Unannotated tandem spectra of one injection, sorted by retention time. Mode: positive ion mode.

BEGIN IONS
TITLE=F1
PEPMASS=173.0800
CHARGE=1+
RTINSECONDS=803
173.0795 100
132.0811 6
59.0495 6
159.8624 4
115.0566 3
156.1504 3
END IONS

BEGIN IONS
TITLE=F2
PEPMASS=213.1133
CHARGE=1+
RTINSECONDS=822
213.1128 100
172.0874 7
193.9604 5
85.0253 5
123.8580 4
56.9427 4
57.9483 4
END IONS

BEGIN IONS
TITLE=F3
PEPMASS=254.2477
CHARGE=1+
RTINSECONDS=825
254.2472 100
212.2374 61
83.0856 32
60.0448 32
69.0702 27
57.0704 21
97.1010 20
213.1137 13
172.0864 10
55.0548 7
111.1166 6
110.0046 5
END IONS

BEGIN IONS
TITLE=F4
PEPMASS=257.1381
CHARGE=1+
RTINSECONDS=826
257.1389 100
215.1292 13
80.9478 9
138.1351 6
206.8331 6
59.0798 5
END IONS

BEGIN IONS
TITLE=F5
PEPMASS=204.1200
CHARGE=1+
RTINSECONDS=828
113.9637 100
131.9742 40
122.0713 12
163.0978 11
162.1023 10
72.9373 9
187.0984 9
154.9901 9
121.9661 8
186.1022 6
112.9667 5
181.0038 4
163.0860 4
163.1221 4
END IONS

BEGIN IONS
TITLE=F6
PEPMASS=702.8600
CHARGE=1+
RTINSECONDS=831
226.9516 100
158.9641 59
90.9767 55
362.9268 9
226.9292 3
294.9389 3
END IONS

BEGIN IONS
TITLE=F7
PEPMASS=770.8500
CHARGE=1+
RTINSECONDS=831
226.9517 100
158.9641 51
90.9766 46
362.9249 13
END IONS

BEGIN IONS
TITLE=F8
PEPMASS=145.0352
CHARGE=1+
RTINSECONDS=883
122.0193 100
84.9598 22
121.9663 14
97.0076 10
102.9704 5
62.9295 3
END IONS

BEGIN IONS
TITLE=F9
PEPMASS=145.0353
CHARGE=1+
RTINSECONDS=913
122.0193 100
84.9598 43
97.0077 10
102.9705 8
121.9662 6
END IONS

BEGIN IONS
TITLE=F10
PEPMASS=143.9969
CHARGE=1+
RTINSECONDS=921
84.9598 100
122.0192 41
120.0236 36
102.9703 20
97.0077 12
120.9807 7
102.0130 4
121.9663 3
END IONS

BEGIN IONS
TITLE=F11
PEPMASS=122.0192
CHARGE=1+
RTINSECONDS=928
122.0192 100
84.9598 24
97.0076 24
102.9704 6
79.0180 6
78.9971 4
99.0035 4
100.0244 4
116.9663 2
56.9652 2
107.0732 2
120.0235 1
104.0087 1
79.0543 1
END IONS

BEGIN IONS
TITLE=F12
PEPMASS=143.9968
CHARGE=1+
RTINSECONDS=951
84.9598 100
122.0192 44
120.0236 32
102.9702 20
97.0076 13
120.9810 6
END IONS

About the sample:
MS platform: Q Exactive
Study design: Serum from mice infected with LCMV was profiled by untargeted LC-MS/MS using an extraction protocol with a No Phree kit.
Method: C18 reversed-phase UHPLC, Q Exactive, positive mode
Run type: blank
Title: Lab Serum Samples - No Phree Kit 020520
